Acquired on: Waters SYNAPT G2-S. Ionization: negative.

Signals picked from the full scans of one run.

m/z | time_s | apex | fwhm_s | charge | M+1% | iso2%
220.889 | 46 | 6.5e2 | 20 | - | - | -
189.003 | 51 | 9.6e2 | 25 | - | - | -
142.051 | 51 | 9.1e2 | 17 | - | - | -
136.891 | 54 | 6.5e2 | 20 | - | - | -
202.072 | 54 | 5.5e2 | 25 | - | - | -
151.887 | 59 | 9.3e2 | 15 | - | - | -
152.895 | 59 | 8.9e2 | 15 | - | - | -
297.909 | 59 | 5.8e2 | 20 | - | - | -
209.928 | 59 | 3.3e2 | 15 | - | - | -
162.893 | 59 | 2.8e2 | 48 | - | - | -
370.904 | 63 | 7.8e2 | 16 | - | - | -
289.936 | 63 | 7.6e2 | 20 | - | - | -
155.950 | 63 | 6.2e2 | 15 | - | - | -
339.918 | 63 | 3.5e2 | 15 | - | - | -
180.912 | 66 | 7.6e2 | 45 | - | - | -
296.960 | 66 | 5.6e2 | 25 | - | - | -
406.075 | 71 | 6.0e2 | 20 | - | - | -
248.899 | 71 | 3.5e2 | 40 | - | - | -
458.037 | 71 | 3.3e2 | 23 | - | - | -
331.027 | 71 | 3.1e2 | 32 | - | - | -
266.979 | 74 | 6.8e2 | 37 | - | - | -
284.087 | 74 | 6.1e2 | 25 | - | - | -
254.917 | 74 | 5.9e2 | 40 | - | - | -
141.020 | 74 | 3.8e2 | 16 | - | - | -
433.120 | 74 | 3.1e2 | 28 | - | - | -
301.055 | 79 | 9.1e2 | 40 | - | - | -
257.077 | 79 | 8.2e2 | 16 | - | - | -
140.046 | 79 | 8.1e2 | 12 | - | - | -
123.009 | 79 | 4.7e2 | 16 | - | - | -
245.859 | 79 | 2.6e2 | 28 | - | - | -
382.988 | 79 | 2.2e2 | 32 | - | - | -
254.925 | 82 | 9.1e2 | 28 | - | - | -
234.002 | 82 | 8.1e2 | 20 | - | - | -
245.114 | 82 | 8.0e2 | 20 | - | - | -
164.957 | 82 | 2.7e2 | 23 | - | - | -
329.087 | 87 | 9.0e2 | 28 | - | - | -
168.030 | 87 | 7.0e2 | 20 | - | - | -
232.997 | 87 | 6.9e2 | 20 | - | - | -
235.926 | 87 | 5.9e2 | 36 | - | - | -
160.998 | 87 | 3.7e2 | 15 | - | - | -
186.939 | 87 | 2.4e2 | 23 | - | - | -
354.024 | 87 | 2.1e2 | 20 | - | - | -
122.061 | 91 | 6.7e2 | 23 | - | - | -
130.966 | 91 | 6.3e2 | 40 | - | - | -
248.960 | 91 | 6.2e2 | 23 | - | - | -
112.985 | 91 | 5.0e2 | 32 | - | - | -
242.943 | 91 | 3.9e2 | 23 | - | - | -
151.923 | 91 | 3.2e2 | 28 | - | - | -
146.962 | 91 | 2.5e2 | 36 | - | - | -
145.931 | 94 | 9.5e2 | 40 | - | - | -
229.118 | 94 | 8.6e2 | 23 | - | - | -
143.034 | 94 | 6.7e2 | 40 | - | - | -
316.946 | 94 | 3.9e2 | 23 | - | - | -
220.002 | 94 | 3.4e2 | 36 | - | - | -
239.902 | 99 | 6.8e2 | 40 | - | - | -
234.991 | 99 | 5.1e2 | 20 | - | - | -
203.996 | 102 | 8.0e2 | 13 | - | - | -
339.030 | 102 | 3.8e2 | 28 | - | - | -
101.941 | 102 | 3.0e2 | 33 | - | - | -
356.096 | 107 | 8.4e2 | 17 | - | - | -
359.055 | 107 | 7.1e2 | 16 | - | - | -
265.056 | 107 | 6.8e2 | 12 | - | - | -
220.063 | 111 | 7.2e2 | 13 | - | - | -
254.957 | 111 | 7.0e2 | 25 | - | - | -
377.106 | 111 | 6.4e2 | 24 | - | - | -
288.054 | 115 | 5.7e2 | 24 | - | - | -
275.113 | 119 | 9.3e2 | 20 | - | - | -
333.081 | 119 | 7.1e2 | 20 | - | - | -
431.115 | 119 | 6.9e2 | 24 | - | - | -
253.070 | 119 | 5.4e2 | 33 | - | - | -
417.139 | 122 | 8.8e2 | 54 | - | - | -
201.077 | 122 | 8.4e2 | 20 | - | - | -
169.050 | 122 | 8.3e2 | 37 | - | - | -
427.085 | 122 | 6.7e2 | 29 | - | - | -
241.071 | 122 | 5.3e2 | 40 | - | - | -
307.085 | 122 | 5.1e2 | 41 | - | - | -
441.102 | 122 | 4.8e2 | 29 | - | - | -
347.095 | 127 | 9.5e2 | 29 | - | - | -
256.027 | 127 | 8.1e2 | 20 | - | - | -
457.133 | 127 | 6.2e2 | 29 | - | - | -
453.139 | 127 | 4.4e2 | 52 | - | - | -
485.128 | 131 | 8.5e2 | 29 | - | - | -
405.175 | 131 | 8.0e2 | 40 | - | - | -
409.075 | 131 | 7.2e2 | 32 | - | - | -
287.149 | 136 | 8.2e2 | 32 | - | - | -
423.091 | 136 | 7.2e2 | 45 | - | - | -
281.101 | 136 | 7.2e2 | 37 | - | - | -
441.139 | 139 | 7.6e2 | 61 | - | - | -
235.060 | 139 | 7.0e2 | 49 | - | - | -
389.143 | 139 | 5.9e2 | 61 | - | - | -
153.092 | 139 | 5.8e2 | 24 | - | - | -
359.043 | 139 | 5.4e2 | 37 | - | - | -
341.033 | 144 | 9.3e2 | 32 | - | - | -
331.090 | 144 | 5.7e2 | 20 | - | - | -
479.117 | 144 | 5.5e2 | 32 | - | - | -
219.066 | 148 | 5.6e2 | 37 | - | - | -
147.046 | 151 | 4.7e2 | 29 | - | - | -
169.087 | 151 | 3.7e2 | 32 | - | - | -
245.139 | 156 | 8.3e2 | 44 | - | - | -
455.118 | 156 | 7.4e2 | 17 | - | - | -
449.108 | 156 | 4.7e2 | 20 | - | - | -
122.037 | 164 | 8.9e2 | 29 | - | - | -
227.129 | 164 | 8.5e2 | 37 | - | - | -
333.098 | 164 | 3.7e2 | 20 | - | - | -
409.112 | 168 | 8.5e2 | 32 | - | - | -
309.100 | 168 | 7.6e2 | 28 | - | - | -
427.158 | 168 | 4.6e2 | 53 | - | - | -
221.080 | 180 | 6.7e2 | 70 | - | - | -
345.116 | 180 | 6.5e2 | 24 | - | - | -
465.096 | 184 | 4.7e2 | 21 | - | - | -
451.216 | 184 | 3.0e2 | 24 | - | - | -
147.044 | 188 | 9.1e2 | 12 | - | - | -
449.105 | 188 | 7.3e2 | 20 | - | - | -
329.123 | 188 | 7.1e2 | 20 | - | - | -
179.072 | 188 | 6.4e2 | 28 | - | - | -
461.102 | 188 | 4.0e2 | 12 | - | - | -
419.096 | 188 | 3.5e2 | 23 | - | - | -
165.041 | 193 | 7.8e2 | 50 | - | - | -
325.037 | 193 | 6.5e2 | 17 | - | - | -
295.117 | 193 | 4.3e2 | 21 | - | - | -
249.077 | 193 | 4.0e2 | 33 | - | - | -
475.123 | 193 | 2.6e2 | 65 | - | - | -
149.061 | 196 | 9.0e2 | 23 | - | - | -
445.170 | 196 | 6.6e2 | 37 | - | - | -
179.054 | 196 | 4.7e2 | 52 | - | - | -
346.130 | 196 | 3.8e2 | 33 | - | - | -
309.132 | 196 | 3.6e2 | 89 | - | - | -
285.134 | 201 | 9.2e2 | 15 | - | - | -
409.112 | 201 | 7.4e2 | 28 | - | - | -
215.129 | 201 | 4.3e2 | 45 | - | - | -
240.907 | 201 | 4.3e2 | 68 | - | - | -
291.085 | 201 | 2.3e2 | 20 | - | - | -
167.071 | 204 | 7.0e2 | 25 | - | - | -
251.090 | 204 | 4.6e2 | 53 | - | - | -
355.045 | 204 | 4.0e2 | 23 | - | - | -
163.076 | 204 | 4.0e2 | 28 | - | - | -
497.200 | 208 | 6.5e2 | 32 | - | - | -
185.118 | 208 | 6.2e2 | 33 | - | - | -
429.174 | 208 | 5.5e2 | 32 | - | - | -
186.938 | 208 | 2.5e2 | 32 | - | - | -
451.119 | 213 | 7.2e2 | 25 | - | - | -
248.990 | 213 | 6.4e2 | 28 | - | - | -
453.134 | 213 | 5.9e2 | 25 | - | - | -
375.878 | 213 | 2.8e2 | 28 | - | - | -
347.170 | 216 | 8.8e2 | 32 | - | - | -
297.005 | 216 | 7.9e2 | 25 | - | - | -
362.164 | 216 | 6.3e2 | 70 | - | - | -
131.036 | 216 | 6.1e2 | 23 | - | - | -
206.972 | 216 | 3.6e2 | 53 | - | - | -
233.081 | 216 | 2.6e2 | 40 | - | - | -
321.156 | 221 | 6.6e2 | 20 | - | - | -
445.181 | 221 | 6.0e2 | 28 | - | - | -
285.171 | 221 | 2.9e2 | 36 | - | - | -
332.116 | 221 | 2.4e2 | 32 | - | - | -
253.106 | 224 | 8.9e2 | 32 | - | - | -
403.101 | 224 | 6.8e2 | 21 | - | - | -
217.050 | 224 | 4.7e2 | 28 | - | - | -
411.128 | 229 | 8.3e2 | 20 | - | - | -
283.118 | 229 | 6.6e2 | 23 | - | - | -
271.155 | 229 | 6.0e2 | 48 | - | - | -
207.931 | 229 | 5.3e2 | 64 | - | - | -
397.858 | 229 | 5.1e2 | 76 | - | - | -
157.012 | 229 | 4.0e2 | 20 | - | - | -
446.904 | 229 | 3.1e2 | 56 | - | - | -
617.108 | 229 | 2.8e2 | 49 | - | - | -
316.119 | 229 | 2.5e2 | 53 | - | - | -
345.116 | 229 | 1.8e2 | 28 | - | - | -
229.144 | 233 | 8.7e2 | 12 | - | - | -
377.145 | 233 | 7.0e2 | 33 | - | - | -
304.913 | 233 | 3.3e2 | 40 | - | - | -
297.130 | 233 | 2.9e2 | 20 | - | - | -
175.960 | 233 | 2.5e2 | 53 | - | - | -
588.895 | 233 | 2.4e2 | 51 | - | - | -
102.971 | 233 | 2.3e2 | 35 | - | - | -
495.110 | 236 | 8.9e2 | 25 | - | - | -
267.121 | 236 | 8.6e2 | 36 | - | - | -
201.021 | 236 | 5.4e2 | 36 | - | - | -
146.937 | 236 | 3.2e2 | 60 | - | - | -
164.927 | 236 | 2.4e2 | 64 | - | - | -
176.028 | 241 | 5.0e2 | 69 | - | - | -
547.100 | 241 | 3.5e2 | 33 | - | - | -
419.095 | 244 | 4.6e2 | 28 | - | - | -
117.929 | 244 | 4.1e2 | 134 | - | - | -
240.902 | 244 | 3.4e2 | 60 | - | - | -
371.899 | 244 | 3.2e2 | 43 | - | - | -
365.887 | 244 | 3.0e2 | 51 | - | - | -
190.927 | 244 | 2.9e2 | 51 | - | - | -
180.973 | 249 | 9.2e2 | 28 | - | - | -
186.930 | 249 | 5.2e2 | 36 | - | - | -
163.039 | 249 | 3.1e2 | 25 | - | - | -
520.908 | 249 | 2.9e2 | 68 | - | - | -
465.134 | 249 | 2.4e2 | 20 | - | - | -
287.021 | 252 | 6.8e2 | 16 | - | - | -
271.027 | 252 | 4.3e2 | 25 | - | - | -
539.247 | 257 | 6.1e2 | 20 | 1 | 41 | -
230.013 | 257 | 2.2e2 | 36 | - | - | -
352.852 | 257 | 1.7e2 | 28 | - | - | -
179.070 | 261 | 6.0e2 | 20 | - | - | -
421.110 | 261 | 4.0e2 | 101 | - | - | -
478.169 | 261 | 4.0e2 | 32 | - | - | -
